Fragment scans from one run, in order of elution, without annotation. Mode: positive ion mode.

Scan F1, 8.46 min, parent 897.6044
{"moz": [89.0598,133.0847,177.1105,289.2494,307.2599,308.2633,309.2666,333.2753,351.2856,395.3112,439.3371], "ab": [6,16,7,7,100,22,3,6,8,2,2]}

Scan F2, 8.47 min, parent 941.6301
{"moz": [89.0599,133.0847,177.1104,289.2496,307.2599,308.2632,309.2672,333.2751,351.2857,395.3112,439.3370], "ab": [6,18,8,6,100,21,3,6,8,2,2]}

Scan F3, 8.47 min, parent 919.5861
{"moz": [89.0598,133.0849,177.1110,289.2483,307.2596,308.2630,309.2669,311.2901,335.2904,351.2849,352.2893,915.6349,916.6372,917.6383,919.5867], "ab": [1,3,1,1,9,7,2,1,1,1,1,2,2,1,100]}

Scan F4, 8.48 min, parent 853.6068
{"moz": [89.0626,133.0890,177.1162,289.2589,307.2699,308.2732,309.2770,333.2862,351.2971], "ab": [6,14,6,6,100,22,2,5,7]}

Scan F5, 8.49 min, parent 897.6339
{"moz": [89.0628,133.0892,177.1162,289.2591,307.2698,308.2732,309.2777,333.2861,351.2973,439.3517], "ab": [6,17,7,6,100,22,3,5,8,2]}

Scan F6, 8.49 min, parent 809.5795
{"moz": [89.0627,95.0885,133.0890,177.1163,289.2589,307.2699,308.2733,309.2769,333.2860,351.2970], "ab": [5,2,12,5,6,100,22,3,4,6]}

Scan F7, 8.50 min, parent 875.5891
{"moz": [89.0625,133.0891,177.1164,307.2698,308.2733,309.2766,335.3017,351.2972,352.3020,871.6381,872.6401,875.5890], "ab": [1,2,1,8,6,1,1,1,1,1,1,100]}

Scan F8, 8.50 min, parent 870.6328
{"moz": [89.0627,133.0890,177.1163,289.2586,307.2699,308.2733,309.2780,333.2864,351.2970,395.3240,439.3514,853.6071,870.6336], "ab": [6,17,8,5,100,21,3,5,7,2,2,4,15]}

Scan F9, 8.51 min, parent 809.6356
{"moz": [89.0689,95.0952,133.0984,177.1284,289.2790,307.2911,308.2946,309.2992,333.3091,351.3213], "ab": [5,2,12,5,5,100,22,3,4,6]}

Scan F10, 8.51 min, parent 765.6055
{"moz": [89.0689,95.0950,133.0984,177.1284,289.2791,307.2912,308.2948,309.2985,333.3091,351.3214], "ab": [4,2,10,4,5,100,22,3,3,5]}

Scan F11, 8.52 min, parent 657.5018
{"moz": [89.0690,124.0918,133.0980,177.1284,283.2890,284.2924,285.2955,311.3230,655.4985], "ab": [5,2,11,4,100,22,2,5,7]}

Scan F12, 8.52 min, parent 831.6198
{"moz": [89.0691,133.0985,177.1283,307.2910,308.2946,309.2995,335.3249,827.6682,828.6699,831.6198], "ab": [1,3,1,8,6,2,2,1,1,100]}

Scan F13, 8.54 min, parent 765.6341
{"moz": [89.0721,95.0986,109.1156,133.1034,177.1350,289.2894,307.3026,308.3060,309.3142,333.3219,335.3378,351.3346], "ab": [6,2,2,12,5,4,100,22,5,3,2,5]}

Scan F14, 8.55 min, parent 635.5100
{"moz": [89.0723,133.1032,177.1346,283.2997,284.3032,285.3052,307.3026,308.3062], "ab": [6,11,4,100,22,2,23,5]}

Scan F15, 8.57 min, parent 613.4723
{"moz": [89.0686,133.0985,177.1285,283.2897,284.2931,285.2959,307.2913,311.3230,611.4693], "ab": [5,10,3,100,22,2,3,3,36]}

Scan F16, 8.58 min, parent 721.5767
{"moz": [89.0690,95.0951,109.1113,133.0986,165.1065,177.1286,289.2799,297.3064,307.2917,308.2952,309.3069,310.3107,311.3225,335.3250,351.3221], "ab": [10,3,3,21,3,8,3,2,100,22,23,5,3,4,3]}

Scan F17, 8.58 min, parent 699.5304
{"moz": [89.0688,95.0959,109.1117,133.0988,134.1028,165.1069,177.1285,245.2484,263.2612,297.3065,307.2914,308.2952,309.3054,310.3098,332.2494,335.3266,337.3387,699.5302], "ab": [3,1,1,6,1,2,2,1,1,2,15,5,7,1,1,1,1,100]}

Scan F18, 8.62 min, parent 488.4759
{"moz": [81.0765,86.0664,95.0920,97.1076,104.0775,107.0924,109.1082,111.1242,121.1088,123.1247,135.1253,137.1408,149.1418,150.1453,151.1577,163.1584,165.1740,177.1748,189.1750,191.1906,203.1919,205.2067,207.2239,217.2080,219.2239,221.2398,231.2249,245.2410,259.2583,275.2894,289.3061,385.4064,386.4090,485.4843,486.4894,488.4759], "ab": [2,2,6,3,18,2,9,2,5,6,10,5,16,2,4,11,3,6,4,2,7,2,2,5,2,3,2,3,2,4,3,24,7,7,3,100]}

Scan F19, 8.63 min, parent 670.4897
{"moz": [89.0662,102.0745,124.0886,133.0942,177.1230,307.2814,309.2975,310.3007,311.3045], "ab": [7,2,2,14,5,8,100,22,3]}

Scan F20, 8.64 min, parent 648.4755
{"moz": [89.0661,102.0744,124.0884,133.0942,177.1227,307.2819,309.2974,310.3009,311.3089], "ab": [7,2,3,13,5,4,100,23,6]}

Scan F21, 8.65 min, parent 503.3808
{"moz": [81.0758,89.0659,95.0922,109.1083,123.1245,133.0944,177.1228,283.2802,284.2837,285.2866,307.2816,308.2846,309.2897,500.4764], "ab": [3,6,6,5,3,7,2,100,21,2,84,17,3,3]}

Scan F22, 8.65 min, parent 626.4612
{"moz": [89.0662,102.0746,124.0889,133.0942,177.1230,309.2975,310.3009,311.3047], "ab": [5,2,2,11,4,100,23,3]}

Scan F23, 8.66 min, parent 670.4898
{"moz": [81.0760,87.0505,89.0661,95.0926,102.0754,109.1086,124.0883,133.0942,177.1225,307.2817,308.2856,309.2975,310.3006,311.3095,323.3141], "ab": [2,3,13,3,3,3,2,27,8,44,10,100,22,6,5]}

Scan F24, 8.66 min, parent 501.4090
{"moz": [81.0759,89.0660,95.0920,104.0777,107.0920,109.1082,121.1086,123.1243,133.0942,135.1256,137.1409,149.1414,151.1575,161.1437,163.1579,283.2802,284.2840,285.2877,307.2816,308.2853,309.2913,397.4071], "ab": [4,5,8,3,2,7,3,4,6,3,2,2,2,2,2,82,16,2,100,24,3,4]}

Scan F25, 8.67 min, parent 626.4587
{"moz": [89.0657,102.0739,133.0936,177.1220,307.2804,309.2962,310.2994,311.3037], "ab": [6,2,11,4,2,100,23,3]}

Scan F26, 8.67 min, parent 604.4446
{"moz": [89.0658,102.0741,133.0936,177.1222,309.2962,310.2997,311.3080], "ab": [6,2,11,4,100,23,6]}

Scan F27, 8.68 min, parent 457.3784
{"moz": [81.0759,89.0660,95.0916,109.1076,123.1238,133.0935,283.2788,284.2831,285.2872,307.2802,308.2841,309.2919], "ab": [4,6,7,5,3,6,100,20,2,67,17,2]}

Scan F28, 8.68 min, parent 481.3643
{"moz": [88.0813,89.0663,95.0914,109.1079,133.0935,147.1264,257.2413,283.2792,284.2827,285.2850,397.4068,479.3625], "ab": [5,5,2,3,6,2,2,100,21,2,5,13]}

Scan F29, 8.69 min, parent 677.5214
{"moz": [89.0655,95.0914,109.1082,133.0937,177.1227,289.2677,307.2805,308.2841,309.2913,311.3120,325.2925,351.3087], "ab": [5,2,2,11,3,2,100,21,4,6,3,2]}

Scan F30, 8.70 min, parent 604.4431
{"moz": [89.0656,102.0738,124.0881,133.0935,177.1219,307.2808,309.2956,310.2988,311.3106,312.3150], "ab": [8,2,2,14,5,3,100,22,24,6]}

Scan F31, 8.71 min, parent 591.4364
{"moz": [89.0657,95.0914,102.0736,121.1084,124.0877,133.0934,177.1216,307.2799,308.2831,309.2955,310.2991,311.3109,312.3148,393.2306], "ab": [16,3,2,2,2,24,9,10,2,100,22,73,16,2]}

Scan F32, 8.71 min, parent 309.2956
{"moz": [81.0757,83.0912,93.0756,95.0922,97.1088,99.0495,107.0917,109.1072,114.0936,121.1094,123.1206,125.0631,132.1077,135.1240,191.1471,307.2790,309.2961], "ab": [3,4,3,6,4,4,2,5,1,3,2,1,2,3,2,5,100]}

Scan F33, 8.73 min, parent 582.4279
{"moz": [89.0657,133.0935,177.1215,307.2798,309.2954,310.2984,311.3073], "ab": [8,12,4,4,100,23,6]}

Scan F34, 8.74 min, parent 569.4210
{"moz": [81.0755,89.0656,95.0906,109.1071,121.1069,133.0934,135.1227,177.1211,307.2789,309.2951,310.2992,311.3085,393.2297], "ab": [3,11,2,2,2,14,3,5,6,100,22,13,2]}

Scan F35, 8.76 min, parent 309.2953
{"moz": [69.0749,79.0582,81.0766,83.0911,93.0766,95.0907,97.1064,99.0508,100.0845,107.0918,109.1078,113.0647,114.0981,121.1082,135.1231,151.1545,191.1504,307.2758,309.2953], "ab": [2,2,2,2,1,3,2,4,1,3,2,1,1,3,3,1,2,1,100]}

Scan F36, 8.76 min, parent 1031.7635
{"moz": [89.0655,133.0932,177.1216,309.2953,310.2987,311.3010,335.3123,353.3237], "ab": [4,12,6,100,21,2,2,4]}

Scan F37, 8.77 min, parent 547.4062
{"moz": [87.0497,88.0818,89.0658,95.0904,100.0814,109.1074,114.0976,124.0873,133.0931,145.0925,151.0828,165.0998,177.1206,191.1161,307.2785,309.2951,310.2980,311.3109,312.3141,313.3186,544.4994,545.4999], "ab": [3,7,16,2,2,2,6,2,21,3,5,6,7,8,4,40,8,100,23,3,5,3]}

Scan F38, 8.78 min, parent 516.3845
{"moz": [89.0654,100.0815,121.1078,133.0930,148.1044,151.0831,177.1211,309.2945,310.2985,311.3076,366.3918,367.3957,513.4894,514.4918], "ab": [7,3,2,9,19,5,2,100,23,10,13,4,18,10]}

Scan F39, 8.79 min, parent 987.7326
{"moz": [89.0652,133.0929,177.1213,309.2947,310.2980,311.3009,335.3117,353.3231], "ab": [4,11,6,100,21,2,2,4]}

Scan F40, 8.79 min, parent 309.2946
{"moz": [69.0751,81.0742,83.0911,93.0756,95.0751,95.0911,97.1071,99.0498,109.1097,119.0911,121.1069,123.1250,135.1247,147.1272,191.1500,307.2780,309.2939], "ab": [2,4,5,3,1,9,4,6,3,1,3,3,3,2,2,5,100]}

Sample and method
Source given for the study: food metagenome
Acquired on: maXis
Sample: extract: ethanol-water; method: C18 reverse phase, positive ESI, maXis Impact HD
Study: GFOP - Food - Plate1-26;28
